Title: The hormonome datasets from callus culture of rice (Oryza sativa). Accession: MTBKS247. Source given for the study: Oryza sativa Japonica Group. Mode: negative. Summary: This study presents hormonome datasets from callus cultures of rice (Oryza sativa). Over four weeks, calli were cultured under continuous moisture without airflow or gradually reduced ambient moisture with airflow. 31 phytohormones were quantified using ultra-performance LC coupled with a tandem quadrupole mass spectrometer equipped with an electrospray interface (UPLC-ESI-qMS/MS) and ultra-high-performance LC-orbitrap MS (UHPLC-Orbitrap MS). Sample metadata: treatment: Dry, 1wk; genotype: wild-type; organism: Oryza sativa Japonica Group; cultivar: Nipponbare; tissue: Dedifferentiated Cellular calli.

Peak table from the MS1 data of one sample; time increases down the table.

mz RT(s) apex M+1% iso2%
290.988 363 1.6e3 - -
291.046 364 5.8e3 - -
289.051 365 3.6e4 - -
291.091 366 1.6e5 - -
289.140 368 5.8e3 - -
289.166 370 9.2e6 - -
291.172 370 1.7e5 - -
291.181 371 3.5e5 - -
289.149 372 1.3e5 - -
290.988 374 1.5e3 - -
289.122 377 2.2e3 - -
290.988 377 2.1e3 - -
291.164 378 2.4e5 - -
291.117 381 5.3e3 - -
291.196 381 4.5e3 - -
289.113 381 3.5e5 - -
290.988 382 1.5e3 - -
289.202 383 1.5e3 - -
291.181 383 2.5e5 - -
289.139 385 2.8e3 - -
291.145 385 2.8e5 - -
291.108 387 1.1e5 - -
291.091 387 8.8e5 - -
289.166 389 2.2e6 - -
291.171 390 3.7e4 - -
289.179 391 1.1e4 - -
289.012 391 6.2e3 - -
289.121 391 1.0e4 - -
289.104 392 1.3e4 - -
291.047 394 1.0e4 - -
289.051 394 1.5e5 - -
290.988 395 1.8e3 - -
291.019 396 1.3e3 - -
291.008 396 1.2e3 - -
289.183 398 1.8e4 - -
289.104 398 4.1e3 - -
289.076 399 2.0e4 - -
290.988 400 2.2e3 - -
289.130 401 7.3e5 - -
291.135 401 1.6e4 - -
291.055 402 1.9e4 - -
291.063 403 9.2e3 - -
291.181 405 2.7e5 - -
290.988 407 1.5e3 - -
291.117 410 3.0e3 - -
291.160 410 2.6e3 - -
289.112 410 2.5e5 - -
291.096 412 4.6e5 - -
289.083 414 9.7e6 - -
291.089 415 1.1e5 - -
291.055 415 4.5e4 - -
289.039 415 1.6e4 - -
289.105 416 2.8e4 - -
290.988 419 1.8e3 - -
289.121 420 7.5e3 - -
291.181 421 3.8e5 - -
289.179 423 8.0e3 - -
290.988 423 2.0e3 - -
291.063 424 4.8e3 - -
289.113 425 8.6e4 - -
289.092 426 6.2e4 - -
291.117 427 2.0e3 - -
291.091 429 1.5e5 - -
291.055 430 6.2e4 - -
289.130 430 3.7e5 - -
289.084 430 2.9e5 - -
291.145 432 2.6e5 - -
291.109 433 5.1e4 - -
289.166 435 4.4e6 - -
291.171 435 7.5e4 - -
291.099 436 1.2e5 - -
289.039 436 1.1e4 - -
289.062 437 1.7e4 - -
291.012 439 2.5e3 - -
291.196 439 2.5e3 - -
289.224 440 1.3e3 - -
289.012 441 5.5e3 - -
291.064 442 5.7e3 - -
290.988 442 1.4e3 - -
289.093 442 5.6e4 - -
291.154 443 1.4e3 - -
289.050 445 2.2e3 - -
289.039 446 9.2e3 - -
289.130 448 2.9e6 - -
291.145 448 6.0e5 - -
291.091 450 1.1e5 - -
137.052 451 4.5e3 - -
136.991 452 2.4e3 - -
141.092 454 9.7e3 - -
137.020 455 2.2e3 - -
140.986 455 3.3e4 - -
136.999 455 1.3e3 - -
137.004 456 1.7e3 - -
137.061 457 3.2e3 - -
137.036 458 3.8e3 - -
137.020 458 3.7e3 - -
136.991 459 2.8e3 - -
137.020 460 3.8e3 - -
140.986 460 2.6e4 - -
137.100 461 2.0e3 - -
137.044 461 2.0e3 - -
141.050 462 5.5e3 - -
137.020 462 2.8e3 - -
140.986 463 3.0e4 - -
137.072 465 8.7e2 - -
137.036 467 3.7e3 - -
140.986 468 3.5e4 - -
141.075 469 1.6e4 - -
137.024 469 1.5e5 - -
141.017 470 3.1e4 - -
141.056 470 5.2e4 - -
141.031 472 3.4e3 - -
141.056 475 2.1e5 - -
140.986 475 2.9e4 - -
136.991 475 2.2e3 - -
136.974 476 1.1e3 - -
141.061 476 2.1e3 - -
141.067 476 9.9e2 - -
141.044 477 3.1e3 - -
141.061 478 2.1e3 - -
136.999 478 1.1e3 - -
137.044 478 1.0e3 - -
137.080 479 6.1e2 - -
141.050 480 8.2e5 - -
137.061 480 6.5e3 - -
141.075 482 1.5e3 - -
141.035 482 8.2e2 - -
141.044 483 3.0e3 - -
137.019 487 1.1e3 - -
140.983 488 9.6e2 - -
137.030 489 6.4e2 - -
140.986 491 1.7e4 - -
137.044 491 1.0e3 - -
137.061 494 3.4e3 - -
140.986 496 1.5e4 - -
137.097 497 2.6e3 - -
141.092 497 1.2e4 - -
141.019 498 1.9e4 - -
137.061 500 2.5e3 - -
141.050 500 1.6e4 - -
140.986 502 2.6e4 - -
136.999 502 1.1e3 - -
141.019 503 1.9e4 - -
137.061 503 3.3e3 - -
137.036 504 2.7e3 - -
140.986 504 2.9e4 - -
141.019 505 1.7e4 - -
137.028 505 1.1e3 - -
137.049 506 1.3e3 - -
137.052 506 9.0e2 - -
141.002 508 1.2e3 - -
140.994 509 5.8e2 - -
136.999 509 6.8e2 - -
137.097 513 2.6e3 - -
137.036 513 2.5e3 - -
141.019 514 1.8e4 - -
136.999 515 7.1e2 - -
137.028 515 1.0e3 - -
141.050 516 6.6e3 - -
137.044 516 9.7e2 - -
140.986 517 3.3e4 - -
141.038 517 4.9e3 - -
141.092 517 1.4e4 - -
141.017 518 2.2e4 - -
137.036 520 2.9e3 - -
141.050 520 6.2e3 - -
141.031 520 3.8e3 - -
141.075 520 2.5e3 - -
137.061 520 3.0e3 - -
136.999 520 8.5e2 - -
137.004 520 7.5e2 - -
347.135 523 4.3e5 - -
349.151 524 6.1e5 - -
349.115 525 6.0e5 - -
347.117 525 1.3e4 - -
347.207 527 3.4e4 - -
346.984 527 1.7e3 - -
347.190 528 7.3e3 - -
349.187 528 1.3e7 - -
347.089 529 1.2e6 - -
347.149 534 5.1e3 - -
349.070 539 4.9e3 - -
347.172 540 8.2e5 - -
349.187 541 2.0e6 - -
347.154 542 1.8e4 - -
349.163 542 1.3e6 - -
347.080 542 2.4e3 - -
349.151 543 4.6e5 - -
347.135 548 1.5e5 - -
347.162 550 2.2e4 - -
349.095 551 6.8e4 - -
349.133 551 9.7e3 - -
347.117 552 5.0e3 - -
347.190 552 2.7e4 - -
349.051 555 2.0e3 - -
347.006 557 1.6e3 - -
347.145 559 8.7e3 - -
349.160 561 3.7e3 - -
349.132 561 1.7e4 - -
349.105 562 3.3e4 - -
347.126 563 3.0e5 - -
349.178 564 1.4e4 - -
347.171 564 4.4e5 - -
347.135 565 2.6e5 - -
349.187 566 2.0e5 - -
349.115 566 4.5e4 - -
349.141 567 5.8e4 - -
347.117 568 4.6e3 - -
347.080 569 2.3e3 - -
347.038 569 1.6e3 - -
174.078 572 1.3e3 - -
178.994 574 3.9e3 - -
179.083 575 1.0e4 - -
174.049 577 1.3e3 - -
179.088 578 1.6e4 - -
174.102 580 9.0e2 - -
178.999 581 4.0e3 - -
179.119 582 3.0e4 - -
174.122 582 7.6e2 - -
179.091 583 3.1e3 - -
179.002 588 1.1e3 - -
179.014 590 1.5e4 - -
174.093 590 7.7e2 - -
179.054 591 1.1e4 - -
174.122 592 5.2e3 - -
174.096 595 1.2e3 - -
179.035 604 1.2e5 - -
174.041 606 2.9e3 - -
179.048 607 9.2e4 - -
174.102 609 8.2e2 - -
179.002 611 6.3e4 - -
174.068 612 2.3e3 - -
179.010 613 8.2e3 - -
174.077 614 1.4e3 - -
179.119 616 5.2e4 - -
174.096 618 1.8e3 - -
179.056 620 5.5e3 - -
174.078 620 1.2e3 - -
174.122 622 4.0e3 - -
179.108 626 3.2e3 - -
179.056 627 6.5e3 - -
179.119 628 9.6e2 - -
174.049 631 1.3e3 - -
179.096 634 2.8e3 - -
179.087 635 4.4e5 - -
179.080 637 2.1e3 - -
174.085 638 5.2e5 - -
174.056 640 3.1e4 - -
179.029 647 7.3e2 - -
174.077 649 2.1e3 - -
179.046 649 2.2e3 - -
178.978 649 1.1e4 - -
179.014 649 1.0e4 - -
178.999 649 3.5e3 - -
174.049 651 1.4e3 - -
179.119 656 1.2e3 - -
179.063 658 1.8e3 - -
174.110 659 2.0e3 - -
179.071 660 3.5e5 - -
174.122 662 1.4e4 - -
179.014 664 1.3e4 - -
174.077 669 1.1e4 - -
178.978 669 1.4e4 - -
179.071 672 3.1e5 - -
179.083 674 3.3e3 - -
174.049 677 1.6e3 - -
174.122 679 1.5e4 - -
179.026 680 3.3e3 - -
179.035 682 6.4e5 - -
179.045 685 2.7e3 - -
178.994 686 3.4e3 - -
179.046 687 1.6e3 - -
174.020 689 1.8e3 - -
269.103 692 5.8e4 - -
263.112 692 5.7e4 - -
263.104 692 7.3e3 - -
269.088 694 4.6e3 - -
269.249 694 1.4e3 - -
263.077 694 1.7e4 - -
269.060 697 1.1e3 - -
269.114 698 1.5e3 - -
263.124 700 1.4e4 - -
269.005 700 1.2e3 - -
263.059 701 6.8e3 - -
269.158 703 1.5e3 - -
263.068 704 2.8e3 - -
269.115 704 4.2e3 - -
263.058 705 4.4e3 - -
263.150 709 2.4e5 - -
269.158 709 9.7e2 - -
269.249 712 1.4e3 - -
263.125 719 5.4e4 - -
269.139 721 4.4e5 - -
269.167 723 6.3e3 - -
269.067 723 1.3e4 - -
269.249 723 1.8e3 - -
263.177 724 1.8e3 - -
263.050 725 8.8e2 - -
263.035 726 1.6e3 - -
269.093 727 1.5e4 - -
263.129 728 6.0e4 - -
269.151 728 5.6e3 - -
269.115 729 3.6e3 - -
269.079 729 1.2e3 - -
263.140 730 1.3e4 - -
263.092 731 1.8e4 - -
269.103 731 1.8e5 - -
269.088 733 4.5e3 - -
269.176 736 1.0e4 - -
263.150 739 8.1e6 - -
269.093 743 7.8e4 - -
269.045 745 4.7e3 - -
269.069 745 4.0e3 - -
269.159 745 1.0e4 - -
263.104 747 5.8e4 - -
263.041 748 2.0e3 - -
269.150 749 7.8e3 - -
269.249 749 1.6e3 - -
263.056 751 4.8e3 - -
262.976 751 2.4e3 - -
263.177 752 1.7e3 - -
269.059 752 1.8e3 - -
269.249 754 1.7e3 - -
269.159 755 1.2e3 - -
263.092 756 4.4e4 - -
269.070 757 5.0e3 - -
269.115 757 2.6e3 - -
269.139 759 2.6e5 - -
269.059 761 1.2e3 - -
263.069 761 7.7e3 - -
269.249 763 1.3e3 - -
262.976 763 1.8e3 - -
269.159 763 2.3e3 - -
269.060 764 1.1e3 - -
269.048 765 1.7e3 - -
269.150 767 1.5e4 - -
263.150 767 1.1e5 - -
263.129 772 3.0e4 - -
263.140 772 5.0e3 - -
263.104 773 1.3e4 - -
263.177 773 1.1e4 - -
269.176 775 4.6e4 - -
262.976 775 1.6e3 - -
269.060 776 1.8e4 - -
269.151 778 3.4e3 - -
269.159 778 3.2e3 - -
263.150 779 1.4e5 - -
269.140 780 4.3e5 - -
263.165 780 1.3e3 - -
269.116 782 4.3e3 - -
269.166 783 6.9e5 - -
263.076 784 9.5e4 - -
263.085 785 2.4e4 - -
269.175 786 6.4e4 - -
263.129 787 9.5e4 - -
263.041 788 2.3e3 - -
263.025 790 2.7e3 - -
269.139 791 3.4e5 - -
263.140 792 9.5e3 - -
263.069 793 2.0e3 - -
268.999 796 4.3e4 - -
263.176 799 4.7e3 - -
263.035 799 1.0e3 - -
269.123 801 2.9e4 - -
269.068 801 4.8e3 - -
269.176 802 3.7e4 - -
262.976 803 1.3e3 - -
263.069 804 2.8e3 - -
263.085 805 3.5e3 - -
269.005 806 1.3e3 - -
263.077 806 2.1e4 - -
263.041 808 1.4e3 - -
269.167 809 2.4e3 - -
263.112 810 5.5e3 - -
269.096 810 2.3e3 - -
268.999 811 1.7e4 - -
269.151 811 3.6e3 - -
269.167 816 1.6e3 - -
269.176 819 3.7e4 - -
263.177 820 1.1e4 - -
263.069 821 3.8e3 - -
263.166 821 1.5e3 - -
262.988 822 8.3e3 - -
269.103 825 1.3e6 - -
263.096 826 5.7e4 - -
263.056 828 2.8e3 - -
269.067 829 3.2e3 - -
263.140 829 1.2e4 - -
269.082 832 5.0e3 - -
263.041 832 2.2e3 - -
263.177 833 1.4e3 - -
263.069 833 1.3e3 - -
269.151 834 2.4e3 - -
269.123 836 1.2e4 - -
269.159 837 7.0e3 - -
263.096 837 3.2e4 - -
269.059 837 2.1e3 - -
269.115 838 3.3e3 - -
263.069 839 1.3e3 - -
269.249 842 1.4e3 - -
